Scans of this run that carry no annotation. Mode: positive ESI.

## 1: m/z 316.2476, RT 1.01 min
mass | Relative
83.087 | 32
95.087 | 48
97.102 | 33
135.117 | 84
191.179 | 127
245.225 | 74
253.253 | 44
263.238 | 108
281.247 | 999
299.258 | 416
316.247 | 117

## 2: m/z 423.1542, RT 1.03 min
mass | Relative
111.089 | 8
117.018 | 5
149.019 | 9
294.040 | 8
349.092 | 23
349.107 | 13
350.086 | 14
350.105 | 49
362.993 | 12
363.204 | 9
406.138 | 8
406.161 | 104
423.157 | 999

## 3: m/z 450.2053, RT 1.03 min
mass | Relative
119.086 | 303
135.077 | 49
184.070 | 56
377.084 | 36
390.000 | 55
397.302 | 70
433.176 | 999
433.317 | 45
450.203 | 378

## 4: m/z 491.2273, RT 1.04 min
mass | Relative
59.062 | 108
133.068 | 16
135.072 | 12
340.196 | 79
346.949 | 7
349.167 | 20
377.326 | 21
390.180 | 7
431.210 | 22
431.239 | 22
432.227 | 7
456.241 | 8
474.258 | 31
474.313 | 39
491.230 | 999

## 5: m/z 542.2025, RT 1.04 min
mass | Relative
184.072 | 37
230.253 | 64
327.207 | 36
337.022 | 30
413.064 | 67
469.103 | 91
469.121 | 359
524.326 | 39
525.181 | 999
525.396 | 64

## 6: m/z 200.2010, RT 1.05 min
mass | Relative
54.987 | 31
71.952 | 34
88.077 | 35
98.975 | 759
102.093 | 36
140.002 | 121
158.998 | 59
159.034 | 90
200.200 | 999

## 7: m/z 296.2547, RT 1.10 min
mass | Relative
121.029 | 30
149.023 | 999
205.086 | 128
279.159 | 219
296.256 | 115

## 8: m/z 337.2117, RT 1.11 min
mass | Relative
59.063 | 761
133.064 | 102
159.117 | 40
187.111 | 74
254.148 | 31
337.213 | 999

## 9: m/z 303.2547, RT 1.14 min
mass | Relative
57.073 | 168
85.063 | 171
103.080 | 113
109.104 | 999
123.109 | 123
123.120 | 123
127.109 | 433
138.937 | 87
145.122 | 664
220.974 | 221
247.189 | 408
268.080 | 121
268.113 | 364
268.188 | 304
285.177 | 439
286.193 | 125
286.214 | 125
286.232 | 377

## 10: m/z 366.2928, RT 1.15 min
mass | Relative
88.113 | 733
91.056 | 35
238.255 | 65
265.146 | 27
274.227 | 28
279.093 | 24
330.314 | 166
331.257 | 43
348.289 | 109
349.273 | 31
366.291 | 999

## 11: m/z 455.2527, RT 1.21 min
mass | Relative
59.063 | 415
119.085 | 19
455.253 | 999

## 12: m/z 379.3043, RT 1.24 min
mass | Relative
84.083 | 153
88.112 | 470
89.115 | 209
101.109 | 237
101.118 | 139
123.094 | 123
154.934 | 138
196.942 | 156
214.953 | 682
232.077 | 507
232.962 | 169
239.152 | 129
250.085 | 826
318.999 | 297
344.229 | 206
361.254 | 211
361.290 | 53
379.306 | 999

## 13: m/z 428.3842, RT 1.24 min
mass | Relative
59.063 | 292
88.113 | 48
102.135 | 19
120.088 | 12
133.064 | 34
249.120 | 30
263.130 | 23
264.270 | 16
327.079 | 26
356.339 | 18
367.328 | 14
392.296 | 24
410.329 | 24
411.173 | 29
411.196 | 80
411.305 | 51
411.389 | 15
428.386 | 999

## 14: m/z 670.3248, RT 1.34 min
mass | Relative
392.318 | 49
523.160 | 59
579.217 | 117
581.252 | 56
597.237 | 127
635.283 | 228
653.292 | 999
670.323 | 599

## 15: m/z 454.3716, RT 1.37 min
mass | Relative
88.113 | 14
89.059 | 63
133.086 | 84
177.112 | 35
195.117 | 20
283.176 | 416
413.257 | 37
413.275 | 28
419.318 | 23
437.352 | 417
454.370 | 999

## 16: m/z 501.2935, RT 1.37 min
mass | Relative
59.063 | 538
122.073 | 946
126.035 | 64
380.262 | 999

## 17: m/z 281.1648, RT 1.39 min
mass | Relative
121.028 | 34
123.035 | 35
149.023 | 590
150.026 | 990
151.028 | 999
205.087 | 87
206.091 | 109
207.092 | 168
263.236 | 44
281.167 | 324

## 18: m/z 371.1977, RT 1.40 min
mass | Relative
59.063 | 227
69.071 | 70
81.069 | 120
95.084 | 82
109.096 | 44
129.053 | 75
175.138 | 69
215.187 | 51
282.247 | 53
308.303 | 110
317.300 | 62
318.285 | 106
335.316 | 313
336.298 | 447
353.321 | 466
354.179 | 79
354.303 | 158
371.202 | 999

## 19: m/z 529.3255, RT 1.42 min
mass | Relative
59.065 | 85
89.062 | 14
122.070 | 28
133.086 | 25
340.294 | 13
468.931 | 32
469.122 | 8
469.219 | 8
469.285 | 16
520.856 | 75
529.324 | 999

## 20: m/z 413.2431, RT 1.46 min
mass | Relative
59.064 | 999
88.115 | 126
105.074 | 98
119.086 | 94
133.068 | 232
171.004 | 150
195.094 | 80
271.159 | 95
293.223 | 98
301.140 | 199
312.205 | 270
315.257 | 136
333.280 | 70
352.904 | 144
368.316 | 110
368.336 | 73
395.291 | 152
396.314 | 114

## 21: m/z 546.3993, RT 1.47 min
mass | Relative
89.060 | 11
121.066 | 9
125.000 | 10
133.085 | 23
165.090 | 13
177.113 | 15
184.072 | 227
247.204 | 21
291.232 | 35
335.258 | 15
359.217 | 8
403.229 | 52
528.339 | 15
529.373 | 252
546.395 | 999

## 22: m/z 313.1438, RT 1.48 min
mass | Relative
91.055 | 844
142.155 | 39
149.022 | 999
172.166 | 127
193.100 | 51
205.087 | 256
212.126 | 45
239.073 | 53
257.249 | 33
268.266 | 70
295.289 | 68

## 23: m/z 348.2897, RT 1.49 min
mass | Relative
95.086 | 53
98.986 | 26
113.063 | 55
131.084 | 30
136.058 | 78
172.130 | 26
176.984 | 24
179.141 | 26
187.145 | 25
212.165 | 37
307.145 | 59
313.254 | 37
313.273 | 121
330.290 | 54
330.996 | 36
331.197 | 48
331.267 | 387
348.286 | 999

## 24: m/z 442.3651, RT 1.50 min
mass | Relative
59.063 | 154
88.113 | 34
102.132 | 11
271.154 | 11
285.181 | 5
301.148 | 6
313.272 | 6
382.298 | 9
397.203 | 16
401.115 | 16
406.341 | 10
407.246 | 42
407.372 | 13
424.363 | 21
425.310 | 7
433.317 | 7
433.812 | 10
442.362 | 999

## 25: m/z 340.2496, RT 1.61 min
mass | Relative
57.073 | 72
59.069 | 49
88.111 | 60
95.090 | 93
116.104 | 34
133.068 | 147
197.087 | 89
211.095 | 999
257.146 | 102
257.966 | 255
295.213 | 164
298.965 | 220
305.243 | 277
323.201 | 57
323.221 | 143
323.239 | 498

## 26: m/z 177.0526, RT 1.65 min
mass | Relative
59.055 | 284
65.044 | 75
79.054 | 82
98.977 | 999
118.082 | 235
119.024 | 101
121.025 | 204
134.093 | 143
134.100 | 36
135.076 | 72
135.087 | 72
149.018 | 573
149.032 | 113
158.996 | 78
159.001 | 194
159.032 | 117

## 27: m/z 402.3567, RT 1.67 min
mass | Relative
135.112 | 23
283.261 | 675
301.132 | 25
385.293 | 40
402.354 | 999

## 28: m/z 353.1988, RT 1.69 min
mass | Relative
74.099 | 50
203.147 | 49
270.106 | 57
293.177 | 999
294.184 | 81
336.329 | 154

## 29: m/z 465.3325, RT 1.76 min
mass | Relative
59.063 | 275
167.063 | 10
197.072 | 14
220.125 | 29
235.145 | 69
301.140 | 20
315.152 | 21
331.146 | 25
465.331 | 999

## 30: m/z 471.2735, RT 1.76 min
mass | Relative
117.068 | 44
119.084 | 418
133.088 | 50
135.079 | 85
177.108 | 40
281.126 | 55
284.185 | 46
285.187 | 74
286.185 | 158
362.229 | 52
409.345 | 66
411.247 | 55
415.212 | 280
453.247 | 46
453.323 | 127
454.368 | 137
454.391 | 35
471.274 | 999

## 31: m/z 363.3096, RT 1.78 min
mass | Relative
59.063 | 29
89.061 | 169
95.095 | 29
133.088 | 130
177.113 | 90
195.121 | 637
242.994 | 35
251.049 | 151
280.154 | 50
280.191 | 25
281.176 | 173
328.273 | 41
346.139 | 56
346.267 | 42
346.296 | 70
363.306 | 999

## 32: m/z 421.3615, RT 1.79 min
mass | Relative
59.062 | 223
143.123 | 21
143.154 | 24
231.013 | 35
256.962 | 9
257.000 | 83
305.089 | 10
326.063 | 31
338.968 | 53
361.159 | 120
361.295 | 44
403.318 | 46
404.301 | 35
421.362 | 999

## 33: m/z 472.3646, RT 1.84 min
mass | Relative
91.052 | 28
119.082 | 64
120.088 | 60
121.065 | 40
133.082 | 34
165.092 | 57
301.141 | 31
305.245 | 43
315.184 | 315
341.270 | 119
414.169 | 29
415.221 | 36
437.324 | 30
454.395 | 38
455.235 | 68
455.273 | 33
455.336 | 434
472.365 | 999

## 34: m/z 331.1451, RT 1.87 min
mass | Relative
91.056 | 37
149.021 | 79
150.027 | 52
205.099 | 100
206.099 | 35
219.115 | 30
220.124 | 746
223.149 | 79
235.147 | 999
237.160 | 30
281.111 | 43
296.306 | 39
299.117 | 35
313.136 | 154
313.209 | 30
314.141 | 41
331.148 | 217

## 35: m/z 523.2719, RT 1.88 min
mass | Relative
59.064 | 153
104.108 | 23
105.107 | 7
125.003 | 14
184.073 | 135
185.074 | 38
258.110 | 13
443.314 | 21
463.201 | 14
479.117 | 7
505.347 | 75
521.615 | 23
523.269 | 999

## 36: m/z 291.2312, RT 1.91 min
mass | Relative
57.074 | 50
81.075 | 25
85.066 | 55
147.117 | 17
155.121 | 26
179.108 | 496
232.170 | 74
235.153 | 16
235.179 | 53
238.028 | 21
273.217 | 58
291.228 | 999

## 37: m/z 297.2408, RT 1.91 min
mass | Relative
122.031 | 41
149.022 | 999
150.025 | 960
205.079 | 103
206.089 | 268
279.236 | 53
280.160 | 383
280.264 | 71
297.239 | 780

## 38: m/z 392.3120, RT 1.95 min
mass | Relative
71.088 | 54
114.092 | 59
149.022 | 999
150.025 | 350
167.032 | 105
168.041 | 47
205.074 | 65
205.086 | 98
262.177 | 967
271.940 | 73
276.182 | 84
276.189 | 46
276.198 | 266
279.161 | 76
280.164 | 138
309.158 | 48
374.298 | 62
374.314 | 53

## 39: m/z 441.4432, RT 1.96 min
mass | Relative
59.061 | 89
59.068 | 65
88.113 | 689
159.119 | 138
161.131 | 44
175.149 | 46
217.200 | 52
311.273 | 46
320.306 | 63
321.206 | 157
336.325 | 80
340.203 | 65
367.379 | 50
383.322 | 51
400.266 | 53
423.364 | 366
424.344 | 72
441.440 | 999

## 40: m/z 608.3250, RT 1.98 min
mass | Relative
104.106 | 30
162.947 | 10
184.072 | 37
313.144 | 16
433.189 | 24
433.208 | 11
445.201 | 37
463.189 | 6
489.220 | 14
492.274 | 68
548.299 | 121
591.298 | 5
606.360 | 9
608.320 | 999

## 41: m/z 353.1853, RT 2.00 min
mass | Relative
301.284 | 55
319.298 | 146
336.314 | 999
353.188 | 436

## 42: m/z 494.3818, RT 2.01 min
mass | Relative
88.113 | 971
143.119 | 102
183.127 | 115
184.078 | 563
216.154 | 94
272.215 | 105
283.180 | 123
336.182 | 254
378.088 | 124
399.311 | 170
434.154 | 954
434.256 | 89
434.326 | 177
435.280 | 178
458.352 | 91
476.198 | 139
476.231 | 999
477.293 | 93

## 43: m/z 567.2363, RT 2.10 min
mass | Relative
59.064 | 84
102.132 | 8
133.074 | 11
349.184 | 11
352.310 | 6
494.349 | 14
505.218 | 33
506.262 | 11
507.157 | 19
507.178 | 50
507.254 | 40
507.350 | 7
523.203 | 33
526.236 | 18
526.251 | 17
567.240 | 999

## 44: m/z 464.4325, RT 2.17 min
mass | Relative
88.113 | 562
292.302 | 34
303.230 | 62
321.236 | 28
321.254 | 28
391.165 | 31
447.312 | 100
464.426 | 999

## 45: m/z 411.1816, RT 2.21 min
mass | Relative
59.064 | 107
105.070 | 25
132.140 | 27
133.064 | 385
135.083 | 28
154.052 | 30
261.117 | 39
296.181 | 41
301.138 | 31
310.167 | 121
310.180 | 32
310.190 | 32
351.206 | 112
351.250 | 123
352.191 | 22
370.197 | 58
393.252 | 36
411.179 | 999

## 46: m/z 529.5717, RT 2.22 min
mass | Relative
122.071 | 805
126.038 | 47
408.291 | 999

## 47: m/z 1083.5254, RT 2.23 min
mass | Relative
553.254 | 999
553.355 | 55
1083.517 | 221

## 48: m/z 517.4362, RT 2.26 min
mass | Relative
59.063 | 184
122.069 | 31
396.292 | 36
397.189 | 17
397.275 | 10
400.330 | 7
415.241 | 6
416.148 | 11
457.171 | 15
457.251 | 25
457.325 | 12
458.272 | 9
459.213 | 6
461.187 | 50
482.376 | 14
515.779 | 6
517.432 | 999

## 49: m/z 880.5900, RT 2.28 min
mass | Relative
119.086 | 50
151.098 | 59
184.075 | 37
263.126 | 39
333.308 | 42
350.321 | 75
397.192 | 56
397.213 | 31
453.373 | 35
531.273 | 999
548.298 | 646
555.262 | 33
820.345 | 73
820.565 | 47
862.527 | 34
862.569 | 68
863.595 | 34

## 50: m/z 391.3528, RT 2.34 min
mass | Relative
59.064 | 33
71.086 | 39
113.132 | 37
149.023 | 999
167.033 | 133
261.149 | 33
279.155 | 114
391.348 | 115

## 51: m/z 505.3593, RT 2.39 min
mass | Relative
59.063 | 999
342.297 | 275
447.170 | 157
461.177 | 160
470.354 | 484

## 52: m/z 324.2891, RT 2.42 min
mass | Relative
121.096 | 31
139.019 | 20
149.022 | 454
181.052 | 31
197.093 | 32
205.084 | 167
223.109 | 123
238.144 | 66
278.284 | 28
279.090 | 76
279.157 | 300
289.181 | 67
306.233 | 20
306.255 | 40
307.168 | 50
307.213 | 30
307.262 | 265
324.289 | 999

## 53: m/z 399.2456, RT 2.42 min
mass | Relative
59.064 | 141
199.080 | 245
235.148 | 118
287.201 | 458
299.155 | 234
299.180 | 167
310.321 | 136
317.121 | 405
321.203 | 104
338.968 | 383
353.312 | 399
354.340 | 464
358.202 | 146
381.305 | 282
381.324 | 282
382.300 | 151
382.330 | 151
399.244 | 999

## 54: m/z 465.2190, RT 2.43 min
mass | Relative
59.061 | 57
169.095 | 49
220.123 | 299
223.146 | 186
225.067 | 68
235.146 | 999
237.164 | 268
281.108 | 98
299.119 | 87
313.127 | 55
331.145 | 911
345.210 | 518
347.302 | 115
361.192 | 52
403.205 | 51
405.233 | 265
405.273 | 84
465.222 | 324

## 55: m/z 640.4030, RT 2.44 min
mass | Relative
59.063 | 30
328.229 | 12
328.240 | 12
332.124 | 21
336.126 | 13
362.310 | 13
511.179 | 28
519.177 | 19
567.231 | 108
580.288 | 23
582.505 | 22
597.308 | 13
599.422 | 20
599.456 | 17
605.362 | 30
605.529 | 17
623.287 | 320
640.410 | 999

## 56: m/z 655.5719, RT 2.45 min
mass | Relative
59.064 | 56
300.298 | 68
301.141 | 163
327.227 | 62
351.225 | 133
377.261 | 116
377.323 | 84
526.168 | 38
579.503 | 112
579.521 | 44
582.243 | 226
582.271 | 59
597.521 | 113
599.278 | 49
638.302 | 431
638.325 | 154
638.358 | 57
655.570 | 999

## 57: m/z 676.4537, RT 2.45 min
mass | Relative
184.072 | 140
676.452 | 999

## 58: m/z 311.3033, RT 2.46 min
mass | Relative
195.172 | 38
221.118 | 46
240.271 | 31
250.245 | 18
252.264 | 35
264.269 | 121
266.279 | 32
277.187 | 41
279.279 | 37
280.284 | 40
281.293 | 440
282.289 | 17
293.118 | 21
293.285 | 17
294.177 | 38
294.205 | 66
294.273 | 106
311.303 | 999

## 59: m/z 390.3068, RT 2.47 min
mass | Relative
83.087 | 32
95.086 | 45
149.021 | 83
167.149 | 37
189.162 | 39
263.228 | 46
286.163 | 72
301.293 | 37
319.294 | 241
319.313 | 45
336.323 | 483
337.301 | 72
348.994 | 53
349.049 | 53
354.338 | 101
355.221 | 81
372.320 | 172
390.307 | 999

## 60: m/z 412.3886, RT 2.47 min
mass | Relative
59.062 | 229
311.290 | 16
327.236 | 12
352.199 | 17
371.174 | 13
376.317 | 410
395.354 | 26
412.389 | 999

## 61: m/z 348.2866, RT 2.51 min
mass | Relative
95.086 | 13
98.987 | 10
113.059 | 10
136.060 | 19
220.119 | 18
220.129 | 8
235.148 | 41
239.240 | 42
252.994 | 8
257.245 | 12
307.232 | 15
313.152 | 15
313.195 | 17
313.274 | 187
331.002 | 20
331.146 | 23
331.285 | 108
348.286 | 999

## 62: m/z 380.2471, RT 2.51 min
mass | Relative
60.083 | 46
102.128 | 682
149.022 | 66
185.009 | 59
193.148 | 45
195.125 | 97
222.145 | 57
251.051 | 150
251.088 | 53
321.208 | 999
322.215 | 69
339.176 | 197
339.196 | 57
345.190 | 53
362.222 | 68
363.291 | 44
363.304 | 63
380.251 | 255

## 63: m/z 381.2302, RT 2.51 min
mass | Relative
321.208 | 999
381.233 | 122

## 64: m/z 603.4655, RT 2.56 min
mass | Relative
321.208 | 588
339.237 | 21
543.242 | 27
603.462 | 999

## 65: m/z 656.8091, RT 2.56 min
mass | Relative
525.181 | 50
526.186 | 49
527.181 | 93
581.240 | 175
582.244 | 85
583.247 | 425
637.305 | 501
638.307 | 38
639.310 | 999
640.312 | 128
654.332 | 79
656.806 | 182

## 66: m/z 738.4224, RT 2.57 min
mass | Relative
102.091 | 21
102.128 | 156
525.175 | 15
581.245 | 88
637.303 | 286
738.416 | 999

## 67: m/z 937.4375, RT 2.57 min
mass | Relative
219.175 | 33
301.140 | 344
583.378 | 77
584.383 | 43
637.305 | 134
638.307 | 81
654.330 | 57
655.341 | 53
659.286 | 999
937.434 | 984

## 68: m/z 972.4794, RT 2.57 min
mass | Relative
525.181 | 34
581.241 | 199
637.303 | 999
638.308 | 135
654.331 | 411
655.334 | 40
972.479 | 268

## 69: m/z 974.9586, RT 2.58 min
mass | Relative
581.243 | 156
637.305 | 999
638.310 | 158
639.308 | 75
640.316 | 33
654.331 | 213
655.334 | 36
659.287 | 715
660.287 | 54
966.446 | 34
974.959 | 657

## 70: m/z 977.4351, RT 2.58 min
mass | Relative
659.285 | 999
660.286 | 61
977.438 | 815

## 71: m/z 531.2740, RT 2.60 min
mass | Relative
119.086 | 500
133.065 | 102
235.147 | 32
243.101 | 19
263.126 | 86
307.119 | 51
397.200 | 94
411.178 | 79
531.273 | 999

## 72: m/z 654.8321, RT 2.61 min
mass | Relative
337.023 | 77
393.085 | 75
469.116 | 48
525.179 | 224
526.183 | 39
581.240 | 684
582.245 | 177
637.302 | 999
638.308 | 600

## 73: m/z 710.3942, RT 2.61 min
mass | Relative
74.098 | 67
525.183 | 31
581.238 | 103
637.304 | 246
710.392 | 999

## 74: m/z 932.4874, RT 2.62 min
mass | Relative
581.241 | 139
637.304 | 999
654.330 | 428
932.483 | 105

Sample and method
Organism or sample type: Homo sapiens
Material: cells
Method: positive mode QTOF
Strain: HuH-7_Lok
Dose: 200 uM
Medium: delipidated serum DMEM
Genotype: TM6SF2 wild type overexpression
Treatment: BSA-oleic acid
Time: 24 hours
Title: Metabolomics Workbench ST000680 - GNPS - Functional genomics study on Non Alcoholic fatty liver disease (NAFLD) - part III
